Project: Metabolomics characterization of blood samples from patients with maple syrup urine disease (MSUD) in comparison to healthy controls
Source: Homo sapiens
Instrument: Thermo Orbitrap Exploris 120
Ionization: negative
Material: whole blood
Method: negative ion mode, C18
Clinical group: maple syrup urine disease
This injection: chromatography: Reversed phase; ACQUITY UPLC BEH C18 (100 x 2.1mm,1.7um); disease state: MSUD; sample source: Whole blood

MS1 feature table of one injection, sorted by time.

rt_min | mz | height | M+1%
0.59 | 85.0295 | 7.2e4 | -
0.59 | 517.8482 | 6.9e4 | -
0.59 | 369.9829 | 5.0e5 | -
0.59 | 190.0430 | 1.4e5 | -
0.59 | 267.9631 | 8.6e4 | -
0.59 | 219.0341 | 8.3e4 | -
0.59 | 199.9782 | 7.1e4 | -
0.60 | 373.2093 | 2.3e5 | -
0.60 | 287.0522 | 1.2e5 | -
0.60 | 230.0625 | 1.1e5 | -
0.60 | 196.0544 | 8.8e4 | -
0.60 | 204.0199 | 6.1e5 | -
0.60 | 188.0460 | 4.4e5 | -
0.60 | 217.0031 | 3.0e5 | -
0.60 | 115.9207 | 1.7e5 | -
0.60 | 162.9570 | 1.5e5 | -
0.60 | 408.0446 | 6.6e4 | -
0.60 | 74.9619 | 6.2e4 | -
0.60 | 216.0468 | 6.0e4 | -
0.60 | 189.0406 | 5.4e4 | -
0.60 | 206.0169 | 2.0e5 | -
0.60 | 296.0518 | 5.6e4 | -
0.61 | 326.0415 | 7.4e4 | -
0.61 | 435.0314 | 5.4e4 | -
0.61 | 140.0108 | 5.0e4 | -
0.61 | 78.9590 | 2.1e5 | -
0.61 | 295.1035 | 1.5e5 | -
0.61 | 331.0784 | 5.9e4 | -
0.61 | 130.9577 | 5.3e4 | -
0.61 | 378.9217 | 5.3e4 | -
0.61 | 215.0520 | 4.8e4 | -
0.61 | 216.9077 | 4.5e4 | -
0.62 | 367.1054 | 6.9e5 | -
0.62 | 210.9314 | 2.9e5 | -
0.62 | 366.1089 | 1.9e5 | -
0.62 | 171.9469 | 1.4e5 | -
0.62 | 212.9273 | 9.1e4 | -
0.62 | 256.9660 | 7.1e4 | -
0.62 | 270.9161 | 6.6e4 | -
0.62 | 280.9448 | 5.8e4 | -
0.62 | 163.8403 | 5.7e4 | -
0.62 | 352.9191 | 5.7e4 | -
0.62 | 294.9604 | 9.9e4 | -
0.62 | 209.0667 | 6.6e4 | -
0.62 | 229.0232 | 5.1e4 | -
0.62 | 165.8374 | 4.7e4 | -
0.62 | 362.9478 | 4.7e4 | -
0.63 | 126.9647 | 7.6e5 | -
0.63 | 156.9875 | 8.0e4 | -
0.63 | 214.9240 | 6.6e4 | -
0.63 | 368.1086 | 1.1e5 | -
0.63 | 293.9324 | 4.5e4 | -
0.64 | 145.0619 | 7.1e5 | -
0.64 | 113.0244 | 3.3e5 | -
0.64 | 211.9292 | 3.1e5 | -
0.64 | 99.0064 | 1.9e5 | -
0.64 | 187.8847 | 1.1e5 | -
0.64 | 189.8818 | 6.5e4 | -
0.64 | 212.9285 | 5.9e4 | -
0.64 | 318.9373 | 5.6e4 | -
0.64 | 318.9744 | 4.6e4 | -
0.64 | 71.0138 | 4.6e5 | -
0.64 | 213.9263 | 1.0e5 | -
0.64 | 75.0088 | 7.1e4 | -
0.64 | 431.9278 | 6.5e4 | -
0.64 | 415.9537 | 6.4e4 | -
0.64 | 262.0697 | 6.4e4 | -
0.64 | 212.0330 | 5.9e4 | -
0.64 | 271.0009 | 5.8e4 | -
0.65 | 198.0748 | 4.7e5 | -
0.65 | 333.9509 | 1.7e5 | -
0.65 | 332.9529 | 1.3e5 | -
0.65 | 233.0083 | 7.8e4 | -
0.65 | 319.9352 | 6.5e4 | -
0.65 | 294.9031 | 4.9e4 | -
0.65 | 164.0717 | 3.7e5 | -
0.65 | 190.0543 | 3.5e5 | -
0.65 | 317.9769 | 1.4e5 | -
0.65 | 278.0437 | 1.1e5 | -
0.65 | 316.9790 | 1.1e5 | -
0.65 | 302.0453 | 8.5e4 | -
0.65 | 303.9612 | 7.6e4 | -
0.65 | 411.1652 | 5.2e4 | -
0.65 | 326.0417 | 4.9e4 | -
0.65 | 115.0401 | 5.7e5 | -
0.65 | 157.9010 | 4.0e5 | -
0.65 | 373.2093 | 3.7e5 | 19
0.65 | 187.0976 | 9.8e4 | -
0.65 | 246.0208 | 6.6e4 | -
0.65 | 152.0717 | 6.3e4 | -
0.65 | 173.0932 | 5.0e4 | -
0.65 | 158.9010 | 4.8e4 | -
0.65 | 143.0714 | 4.5e4 | -
0.66 | 136.8917 | 5.5e5 | -
0.66 | 148.0438 | 4.2e5 | -
0.66 | 138.0561 | 3.5e5 | 7
0.66 | 118.0591 | 2.9e5 | -
0.66 | 181.0506 | 1.5e5 | -
0.66 | 137.8919 | 8.2e4 | -
0.66 | 182.0459 | 7.9e4 | -
